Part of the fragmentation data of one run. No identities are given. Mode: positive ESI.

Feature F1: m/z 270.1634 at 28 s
110.0344 ... 6
110.0960 ... 12
125.0053 ... 32
131.0635 ... 42
135.0298 ... 19
136.0620 ... 3
137.0453 ... 56
138.0484 ... 5
138.0904 ... 3
152.0564 ... 100
153.0406 ... 11

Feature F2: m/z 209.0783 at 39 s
84.9614 ... 5
94.0418 ... 14
105.0336 ... 8
105.0688 ... 6
115.0213 ... 5
134.0582 ... 6
135.0904 ... 11
138.0356 ... 5
149.1072 ... 100
150.0606 ... 7
150.1133 ... 22
156.9745 ... 6
163.1225 ... 6
164.1062 ... 6
165.0920 ... 5
166.0816 ... 5
173.0073 ... 6
191.1178 ... 29

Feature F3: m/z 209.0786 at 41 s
91.0544 ... 7
94.0399 ... 10
95.0470 ... 9
105.0349 ... 5
107.0480 ... 5
109.0730 ... 8
121.0759 ... 5
123.0905 ... 6
124.0769 ... 5
135.0854 ... 5
149.1061 ... 100
150.1140 ... 21
151.1223 ... 5
153.0483 ... 8
163.1223 ... 5
191.1161 ... 17

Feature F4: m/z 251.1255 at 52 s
98.0584 ... 10
105.0679 ... 4
120.0829 ... 4
125.0689 ... 17
135.9357 ... 6
137.0621 ... 5
149.0942 ... 6
153.1022 ... 5
154.0703 ... 4
159.0792 ... 5
167.1182 ... 33
175.1117 ... 6
189.0532 ... 6
195.1125 ... 100
196.1171 ... 6
251.1251 ... 6

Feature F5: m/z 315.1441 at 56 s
97.0732 ... 9
105.0320 ... 6
123.0785 ... 7
124.0749 ... 5
125.0045 ... 34
126.0538 ... 33
127.0384 ... 8
127.0570 ... 9
130.0576 ... 15
144.0661 ... 100
149.0593 ... 41
153.0366 ... 6
165.1023 ... 10
167.0647 ... 9
176.0471 ... 29
191.1189 ... 12
224.0248 ... 8
274.0522 ... 5

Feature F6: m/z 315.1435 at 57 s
97.0652 ... 8
98.0610 ... 7
99.0422 ... 8
102.0365 ... 22
105.0346 ... 19
106.0384 ... 7
125.0048 ... 34
126.0545 ... 80
130.0552 ... 42
139.0055 ... 8
144.0637 ... 100
145.0650 ... 7
149.0597 ... 47
150.0641 ... 10
170.0617 ... 7
176.0499 ... 17
177.0492 ... 9
191.1195 ... 10

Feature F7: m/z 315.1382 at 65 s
95.0487 ... 4
98.0577 ... 6
105.0338 ... 11
106.0355 ... 4
110.0614 ... 4
123.0820 ... 4
125.0042 ... 8
126.0547 ... 49
144.0654 ... 100
145.0703 ... 4
149.0594 ... 26
157.0158 ... 6
175.1071 ... 4
183.1011 ... 5
195.1009 ... 4
201.0742 ... 4
248.0772 ... 4

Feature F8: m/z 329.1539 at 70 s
100.0374 ... 5
110.1015 ... 6
111.0436 ... 8
121.0988 ... 7
124.1184 ... 7
125.0040 ... 10
126.0085 ... 6
130.0318 ... 18
137.0576 ... 6
140.0709 ... 40
158.0266 ... 29
158.0809 ... 100
159.0821 ... 8
172.0423 ... 7
174.0606 ... 9
186.1486 ... 5
187.0883 ... 6
206.0818 ... 9

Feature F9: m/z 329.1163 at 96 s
123.0811 ... 10
125.0228 ... 88
162.0102 ... 20
163.0141 ... 11
185.0303 ... 12
190.0083 ... 13
233.0130 ... 100
234.0187 ... 11
235.0087 ... 13
246.0198 ... 11
247.0255 ... 17
261.0088 ... 42
264.9855 ... 19
265.9934 ... 12
271.0760 ... 15
280.0076 ... 11
309.0122 ... 11
329.1199 ... 13

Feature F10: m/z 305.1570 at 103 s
92.9809 ... 4
95.0487 ... 6
109.1003 ... 5
117.9787 ... 14
119.9924 ... 24
121.9882 ... 7
123.0781 ... 6
137.0583 ... 4
163.9834 ... 25
165.9814 ... 6
173.0256 ... 5
191.0723 ... 4
303.1263 ... 8
305.1567 ... 100

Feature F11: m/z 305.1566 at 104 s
92.9821 ... 8
98.9734 ... 4
105.0691 ... 3
109.0663 ... 3
117.9773 ... 13
119.9942 ... 29
120.9948 ... 4
123.0798 ... 4
123.1152 ... 3
163.9828 ... 19
169.0867 ... 4
185.0463 ... 4
249.1119 ... 5
289.1155 ... 3
305.1574 ... 100

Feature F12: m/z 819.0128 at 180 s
221.0188 ... 8
223.0149 ... 3
238.9853 ... 7
240.9801 ... 6
419.0044 ... 59
420.0083 ... 13
421.0018 ... 100
422.0029 ... 12
422.9986 ... 32
423.9988 ... 4

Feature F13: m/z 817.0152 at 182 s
221.0184 ... 9
238.9846 ... 10
240.9833 ... 4
419.0042 ... 100
420.0075 ... 14
421.0012 ... 79
422.0045 ... 10
422.9991 ... 22

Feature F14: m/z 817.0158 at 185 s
221.0195 ... 10
222.9968 ... 3
223.0149 ... 3
238.9847 ... 10
240.9819 ... 4
277.0064 ... 3
419.0037 ... 100
420.0081 ... 15
421.0031 ... 83
422.0045 ... 13
422.9985 ... 20

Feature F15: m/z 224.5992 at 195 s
91.0539 ... 11
94.0407 ... 100
103.0548 ... 8
117.0489 ... 33
118.0441 ... 8
119.0464 ... 12
120.0451 ... 16
123.0785 ... 8
125.0083 ... 9
133.0633 ... 8
157.0744 ... 11
160.0791 ... 8
177.1027 ... 8
187.0875 ... 9
188.0576 ... 9
203.0843 ... 25
204.0863 ... 8
205.0992 ... 19

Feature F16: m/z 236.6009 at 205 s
79.0541 ... 37
81.0694 ... 25
88.0211 ... 25
94.0415 ... 49
95.0491 ... 19
97.0657 ... 26
103.0328 ... 25
110.0608 ... 21
120.0440 ... 56
124.0751 ... 15
125.0054 ... 100
125.0604 ... 44
130.0562 ... 36
131.0639 ... 26
153.0537 ... 24
163.0354 ... 95
180.0486 ... 18
197.0748 ... 22

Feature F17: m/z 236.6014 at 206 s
79.0540 ... 32
81.0343 ... 13
81.0692 ... 15
88.0215 ... 17
94.0408 ... 60
97.0652 ... 14
103.0341 ... 21
120.0444 ... 39
124.0761 ... 14
125.0052 ... 100
125.0600 ... 48
129.0462 ... 14
130.0549 ... 23
131.0636 ... 27
153.0552 ... 24
163.0358 ... 78
180.0479 ... 22
197.0750 ... 22

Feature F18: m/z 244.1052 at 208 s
94.0422 ... 37
109.0640 ... 16
116.0158 ... 17
117.0476 ... 35
118.0648 ... 18
120.0435 ... 12
125.0067 ... 34
128.0491 ... 29
129.0568 ... 48
130.0648 ... 53
132.0455 ... 40
135.0919 ... 23
146.0604 ... 50
157.0203 ... 11
157.0520 ... 51
158.0582 ... 39
174.0564 ... 100
202.0516 ... 16

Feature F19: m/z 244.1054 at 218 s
88.0221 ... 14
94.0419 ... 42
95.0492 ... 16
117.0490 ... 39
118.0653 ... 15
125.0061 ... 31
128.0500 ... 25
129.0579 ... 39
130.0647 ... 58
132.0442 ... 29
135.0915 ... 17
146.0602 ... 59
147.0602 ... 11
156.0111 ... 23
157.0529 ... 82
158.0601 ... 50
174.0553 ... 100
202.0503 ... 15

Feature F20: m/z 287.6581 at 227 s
96.0809 ... 11
106.0654 ... 7
120.0812 ... 7
124.0760 ... 47
125.0058 ... 11
126.0133 ... 8
127.0209 ... 7
145.0436 ... 6
148.0758 ... 5
159.0926 ... 8
160.0995 ... 7
162.0917 ... 16
166.0868 ... 26
179.0678 ... 6
204.0904 ... 6
219.1140 ... 100
220.1170 ... 13
262.1566 ... 10

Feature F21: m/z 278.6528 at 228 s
96.0816 ... 9
120.0809 ... 11
124.0764 ... 59
125.0061 ... 7
126.0137 ... 16
127.0227 ... 7
136.0742 ... 4
145.0762 ... 7
159.0911 ... 13
160.0989 ... 11
162.0921 ... 20
179.0670 ... 7
180.1065 ... 6
187.0892 ... 7
204.0911 ... 9
219.1139 ... 100
220.1179 ... 11
262.1529 ... 6

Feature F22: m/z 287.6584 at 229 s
96.0811 ... 9
106.0655 ... 6
120.0812 ... 7
124.0761 ... 59
125.0059 ... 10
125.0803 ... 5
126.0137 ... 9
127.0213 ... 7
145.0434 ... 6
159.0924 ... 11
160.0999 ... 9
162.0921 ... 17
166.0871 ... 29
179.0677 ... 6
204.0903 ... 8
219.1141 ... 100
220.1169 ... 12
262.1569 ... 10

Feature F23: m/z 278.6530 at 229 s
95.0479 ... 5
96.0805 ... 12
106.0670 ... 6
120.0803 ... 12
124.0758 ... 46
125.0052 ... 8
126.0136 ... 13
127.0205 ... 9
132.0805 ... 7
145.0768 ... 6
159.0925 ... 16
160.0992 ... 13
162.0919 ... 25
164.0717 ... 5
180.1021 ... 10
219.1139 ... 100
220.1132 ... 11
262.1555 ... 5

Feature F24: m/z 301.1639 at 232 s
95.0494 ... 26
114.0688 ... 25
115.0758 ... 47
124.0762 ... 23
125.0058 ... 52
126.0917 ... 29
127.0213 ... 100
131.0621 ... 22
132.0813 ... 25
144.0802 ... 54
153.0847 ... 74
169.0708 ... 65
170.0706 ... 28
180.1026 ... 38
187.0871 ... 64
204.0912 ... 37
205.0977 ... 25
248.1042 ... 50

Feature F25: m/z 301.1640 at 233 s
95.0497 ... 25
114.0682 ... 24
115.0756 ... 51
124.0761 ... 30
125.0060 ... 58
127.0219 ... 100
132.0810 ... 31
144.0803 ... 67
153.0846 ... 73
159.0924 ... 28
169.0716 ... 68
170.0691 ... 35
180.1021 ... 31
187.0878 ... 50
204.0898 ... 32
205.0970 ... 23
248.1052 ... 53
275.1641 ... 26

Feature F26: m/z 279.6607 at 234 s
95.0493 ... 17
98.0841 ... 13
110.0605 ... 40
120.0809 ... 19
124.0767 ... 14
125.0063 ... 26
125.0838 ... 27
126.0136 ... 22
127.0216 ... 65
159.0929 ... 16
162.0920 ... 36
164.0713 ... 17
179.0680 ... 13
180.1026 ... 100
190.1340 ... 18
219.1136 ... 81
262.1572 ... 69
263.1621 ... 21

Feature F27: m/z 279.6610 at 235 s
95.0491 ... 15
110.0606 ... 29
120.0811 ... 25
124.0768 ... 20
125.0062 ... 27
125.0841 ... 31
126.0135 ... 29
127.0216 ... 71
136.0765 ... 14
159.0922 ... 20
162.0925 ... 40
164.0715 ... 22
179.0686 ... 18
180.1030 ... 100
190.1351 ... 22
219.1140 ... 85
262.1568 ... 59
263.1629 ... 21

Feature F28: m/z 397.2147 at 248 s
123.0548 ... 17
124.0760 ... 7
125.0066 ... 9
126.0912 ... 9
138.0919 ... 5
146.0626 ... 5
180.1038 ... 17
188.0711 ... 6
205.0600 ... 7
209.0811 ... 8
211.0929 ... 5
212.1062 ... 8
253.0842 ... 8
255.0986 ... 30
256.0833 ... 8
272.1309 ... 100
273.1339 ... 16
397.2173 ... 5

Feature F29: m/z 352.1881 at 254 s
120.0819 ... 4
124.0762 ... 14
125.0064 ... 15
131.0642 ... 6
132.0443 ... 5
138.0921 ... 10
146.0606 ... 21
159.0920 ... 3
164.0707 ... 5
179.0950 ... 5
180.1029 ... 100
181.1066 ... 9
185.0725 ... 4
187.0878 ... 8
262.1042 ... 6
291.1157 ... 3
309.1257 ... 35
310.1284 ... 8

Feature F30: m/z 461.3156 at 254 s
89.0602 ... 4
108.0812 ... 7
126.0922 ... 7
142.1239 ... 5
150.0913 ... 6
168.1024 ... 40
169.1061 ... 5
180.1032 ... 24
233.0790 ... 30
249.1118 ... 6
251.1269 ... 10
253.1411 ... 5
303.1721 ... 7
318.2221 ... 12
336.2296 ... 31
337.2334 ... 7
405.2869 ... 4
461.3168 ... 100

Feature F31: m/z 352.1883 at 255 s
110.0965 ... 4
120.0816 ... 5
121.0887 ... 3
124.0758 ... 11
125.0056 ... 13
131.0652 ... 5
132.0452 ... 6
138.0921 ... 8
146.0607 ... 16
180.1033 ... 100
181.1063 ... 12
185.0719 ... 4
187.0883 ... 7
230.1306 ... 3
262.1029 ... 5
309.1258 ... 21
310.1288 ... 5

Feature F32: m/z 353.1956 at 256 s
110.0970 ... 3
120.0813 ... 4
124.0766 ... 5
125.0062 ... 14
131.0644 ... 4
132.0448 ... 5
138.0922 ... 9
146.0608 ... 19
159.0923 ... 3
180.1030 ... 100
181.1060 ... 12
185.0715 ... 3
187.0873 ... 7
230.1301 ... 4
251.1206 ... 3
262.1025 ... 4
309.1262 ... 7

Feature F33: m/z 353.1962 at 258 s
110.0969 ... 3
121.0888 ... 3
124.0765 ... 3
125.0063 ... 11
132.0448 ... 4
138.0922 ... 7
146.0610 ... 19
159.0921 ... 3
180.1030 ... 100
181.1063 ... 11
187.0878 ... 6
224.0721 ... 3
230.1304 ... 3
251.1209 ... 5
262.1025 ... 4
309.1259 ... 4
311.1417 ... 3

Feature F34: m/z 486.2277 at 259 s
108.0453 ... 11
124.0764 ... 11
138.0918 ... 37
150.0557 ... 7
164.0720 ... 9
168.0667 ... 64
180.1040 ... 30
182.0822 ... 46
271.1112 ... 7
286.1095 ... 9
289.1205 ... 22
304.1206 ... 15
331.1308 ... 8
345.1470 ... 100
346.1487 ... 26
349.1423 ... 81
350.1461 ... 18
484.3038 ... 14

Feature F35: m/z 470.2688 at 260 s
126.0925 ... 4
166.0875 ... 11
180.1032 ... 9
214.0362 ... 4
285.1622 ... 7
301.1578 ... 4
303.1739 ... 3
343.1676 ... 4
344.1748 ... 21
345.1837 ... 100
346.1868 ... 25
347.1933 ... 4
470.2682 ... 50

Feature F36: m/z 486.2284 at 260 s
110.0715 ... 20
124.0770 ... 16
138.0917 ... 36
156.0771 ... 26
164.0718 ... 16
168.0668 ... 39
180.1028 ... 39
182.0837 ... 33
251.1835 ... 14
269.1938 ... 22
273.1259 ... 13
287.2011 ... 13
289.1211 ... 22
309.2270 ... 14
345.1476 ... 100
346.1500 ... 25
349.1419 ... 39
484.3062 ... 59

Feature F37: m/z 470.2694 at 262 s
123.0424 ... 4
126.0912 ... 8
166.0880 ... 11
178.0872 ... 5
180.1027 ... 15
209.0818 ... 4
272.1519 ... 4
285.1651 ... 6
286.1605 ... 3
301.1588 ... 12
302.1574 ... 3
303.1697 ... 3
344.1736 ... 14
345.1839 ... 100
346.1864 ... 32
347.1895 ... 5
468.3095 ... 4
470.2692 ... 51

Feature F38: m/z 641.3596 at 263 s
126.0923 ... 12
150.0923 ... 17
166.0878 ... 7
168.1032 ... 55
178.0879 ... 32
180.1023 ... 15
196.0977 ... 36
213.1259 ... 10
275.1783 ... 27
293.1890 ... 21
303.1734 ... 63
304.1761 ... 16
321.1834 ... 100
322.1853 ... 20
323.1515 ... 7
377.1741 ... 11
500.2435 ... 14
502.2617 ... 7

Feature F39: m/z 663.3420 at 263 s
126.0919 ... 8
150.0920 ... 9
168.1029 ... 34
169.1061 ... 5
178.0874 ... 18
196.0979 ... 20
275.1784 ... 21
293.1886 ... 11
303.1729 ... 39
304.1766 ... 10
321.1840 ... 53
322.1869 ... 15
341.1524 ... 8
343.1662 ... 100
344.1689 ... 18
411.1794 ... 6
433.2005 ... 8
518.2534 ... 7

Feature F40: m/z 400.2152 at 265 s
123.0437 ... 3
123.0802 ... 2
126.0942 ... 2
162.1110 ... 2
180.1036 ... 3
197.0816 ... 2
223.0951 ... 2
227.0956 ... 3
228.0983 ... 2
240.1974 ... 3
299.2363 ... 8
300.2419 ... 2
310.1808 ... 7
311.1858 ... 2
338.1787 ... 14
339.1795 ... 4
356.1898 ... 7
400.2150 ... 100

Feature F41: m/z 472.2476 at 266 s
124.0763 ... 6
163.0371 ... 3
168.0672 ... 4
180.1034 ... 100
181.1063 ... 12
303.1733 ... 13
304.1759 ... 3
345.1477 ... 8
347.1624 ... 14

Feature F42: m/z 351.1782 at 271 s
110.0962 ... 5
125.0056 ... 13
146.0609 ... 15
187.0860 ... 8
211.1466 ... 6
214.1470 ... 6
224.0710 ... 7
227.1190 ... 5
229.1226 ... 6
230.1296 ... 6
241.1299 ... 6
242.1412 ... 8
259.1428 ... 5
273.1598 ... 25
301.1552 ... 100
302.1586 ... 23
349.1996 ... 5
351.1758 ... 5

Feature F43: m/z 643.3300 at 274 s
166.0847 ... 24
180.1006 ... 41
280.1182 ... 26
303.1696 ... 100
304.1705 ... 21
395.1794 ... 99
396.1813 ... 21
466.2288 ... 33
469.2511 ... 21
482.2227 ... 23
484.2390 ... 40
500.2355 ... 43
502.2484 ... 40
518.2461 ... 39
520.2628 ... 39
591.3112 ... 23
609.3224 ... 25
627.3343 ... 24

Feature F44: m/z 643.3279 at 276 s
126.0896 ... 17
180.1003 ... 30
303.1676 ... 100
304.1718 ... 22
329.1473 ... 16
344.1703 ... 17
347.1584 ... 26
365.1709 ... 19
395.1777 ... 33
433.1927 ... 35
469.2470 ... 28
482.2253 ... 30
484.2383 ... 19
500.2363 ... 59
501.2374 ... 23
502.2480 ... 15
518.2444 ... 44
594.3323 ... 32

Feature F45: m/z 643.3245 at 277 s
126.0890 ... 9
180.0992 ... 21
303.1667 ... 100
304.1685 ... 18
308.1090 ... 12
347.1569 ... 16
357.1416 ... 7
365.1642 ... 11
377.1665 ... 10
395.1764 ... 27
400.2180 ... 12
433.1915 ... 20
482.2212 ... 11
500.2324 ... 33
501.2344 ... 10
502.2446 ... 10
518.2440 ... 15
643.3256 ... 8

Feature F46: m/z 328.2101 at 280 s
81.0322 ... 13
95.0471 ... 43
105.0678 ... 17
121.0990 ... 18
124.0740 ... 16
125.0027 ... 100
127.0173 ... 27
133.0983 ... 15
136.1080 ... 16
143.0837 ... 14
145.0984 ... 29
147.1149 ... 22
153.0322 ... 12
159.1142 ... 18
170.0603 ... 42
173.1302 ... 15
198.1037 ... 12
284.1573 ... 13

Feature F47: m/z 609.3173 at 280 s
89.0575 ... 5
124.0743 ... 5
133.0833 ... 11
166.0863 ... 4
180.0986 ... 100
181.1021 ... 13
301.1489 ... 16
302.1539 ... 5
303.1646 ... 67
304.1675 ... 12
315.1288 ... 12
317.1448 ... 87
318.1477 ... 14
319.1572 ... 8
347.1555 ... 8
482.2208 ... 8
484.2322 ... 5
609.3222 ... 6

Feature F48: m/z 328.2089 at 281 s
95.0469 ... 69
95.0820 ... 17
105.0672 ... 25
107.0830 ... 25
109.0982 ... 18
121.0973 ... 16
124.0725 ... 17
125.0022 ... 100
127.0175 ... 34
133.0981 ... 16
135.1140 ... 15
145.0972 ... 28
159.1139 ... 22
170.0582 ... 40
171.1100 ... 15
185.1272 ... 26
197.1288 ... 22
199.1455 ... 17

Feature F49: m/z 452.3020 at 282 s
110.0688 ... 46
126.0886 ... 7
133.0996 ... 7
147.1131 ... 8
156.0733 ... 36
159.1140 ... 11
180.0977 ... 8
199.1458 ... 12
209.0748 ... 8
211.1426 ... 7
213.1603 ... 7
251.1724 ... 7
253.1896 ... 9
261.1792 ... 8
355.2542 ... 15
406.2971 ... 40
407.3007 ... 12
452.3030 ... 100

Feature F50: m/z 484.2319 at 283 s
126.0874 ... 5
152.0668 ... 5
180.0968 ... 8
251.1747 ... 5
253.1909 ... 7
269.1856 ... 4
271.1362 ... 11
271.1992 ... 7
299.1328 ... 7
330.1509 ... 6
331.1573 ... 36
332.1622 ... 7
341.1413 ... 4
358.1404 ... 9
359.1506 ... 100
360.1548 ... 20
361.1582 ... 4
395.2879 ... 4

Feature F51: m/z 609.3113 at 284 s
124.0720 ... 5
180.0969 ... 100
181.1002 ... 11
182.0756 ... 4
303.1619 ... 37
304.1645 ... 6
317.1418 ... 5
319.1570 ... 3
484.2318 ... 5

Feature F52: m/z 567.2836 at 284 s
107.0828 ... 4
161.1274 ... 6
173.1271 ... 5
175.1426 ... 6
180.0973 ... 4
187.1429 ... 12
189.1581 ... 6
213.1194 ... 4
215.1361 ... 4
233.1478 ... 7
279.1501 ... 7
315.1171 ... 6
333.1997 ... 7
469.3206 ... 14
470.3217 ... 5
487.3249 ... 6
565.3480 ... 7
567.2833 ... 100

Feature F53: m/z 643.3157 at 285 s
180.0965 ... 10
182.0760 ... 8
209.0727 ... 6
301.1445 ... 11
303.1637 ... 14
324.0997 ... 12
341.1453 ... 9
359.1517 ... 12
360.1356 ... 7
377.1605 ... 18
395.1706 ... 100
396.1751 ... 21
484.2318 ... 8
500.2263 ... 14
502.2416 ... 11
518.2335 ... 12
520.2521 ... 48
521.2534 ... 8

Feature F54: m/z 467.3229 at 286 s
123.0383 ... 13
127.0355 ... 11
159.1118 ... 13
171.1120 ... 11
180.0972 ... 18
211.1422 ... 11
229.1513 ... 14
264.0459 ... 10
269.1826 ... 14
292.2325 ... 12
301.1465 ... 100
302.1518 ... 16
353.2386 ... 14
377.2719 ... 11
395.2854 ... 18
396.2878 ... 10
413.2943 ... 15
414.3007 ... 10

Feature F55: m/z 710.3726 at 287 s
139.0707 ... 2
293.1219 ... 6
343.1580 ... 2
458.1942 ... 3
459.2042 ... 7
460.2121 ... 6
461.2145 ... 3
511.2563 ... 4
525.2695 ... 2
583.2798 ... 2
584.2803 ... 7
585.2920 ... 33
586.2957 ... 13
587.2970 ... 3
595.3284 ... 3
707.4937 ... 2
708.3571 ... 21
710.3734 ... 100

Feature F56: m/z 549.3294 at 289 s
299.1685 ... 66
300.1757 ... 100
301.1793 ... 20
424.2489 ... 12
425.2564 ... 22
426.2600 ... 6
547.3140 ... 4
549.3297 ... 37

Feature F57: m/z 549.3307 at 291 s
299.1690 ... 61
300.1762 ... 100
301.1796 ... 19
424.2496 ... 11
425.2570 ... 18
426.2612 ... 5
549.3296 ... 27

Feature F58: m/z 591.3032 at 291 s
299.1323 ... 32
300.1361 ... 7
301.1454 ... 3
348.1992 ... 6
392.1881 ... 4
406.2024 ... 7
421.2274 ... 6
464.2078 ... 28
465.2139 ... 21
466.2229 ... 100
467.2260 ... 34
468.2309 ... 6
589.2883 ... 8
591.3033 ... 26

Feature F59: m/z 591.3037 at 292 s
299.1326 ... 36
300.1362 ... 8
346.1866 ... 4
348.2003 ... 7
392.1886 ... 4
406.2017 ... 7
421.2262 ... 7
464.2078 ... 30
465.2137 ... 24
466.2225 ... 100
467.2264 ... 29
468.2297 ... 5
589.2880 ... 10
591.3041 ... 23

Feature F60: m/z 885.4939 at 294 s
343.1583 ... 4
344.1609 ... 1
468.2405 ... 2
469.2472 ... 1
561.2968 ... 1
633.3165 ... 1
634.3219 ... 2
635.3282 ... 2
686.3802 ... 1
758.3998 ... 1
759.4034 ... 2
760.4128 ... 11
761.4149 ... 5
762.4161 ... 1
881.4661 ... 1
882.4639 ... 2
883.4780 ... 19
885.4936 ... 100

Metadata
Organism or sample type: Homo sapiens
MS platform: maXis
Material: feces (swab extract)
Method: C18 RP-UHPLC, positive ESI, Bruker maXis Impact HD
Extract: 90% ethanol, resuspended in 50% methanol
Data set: feeding study
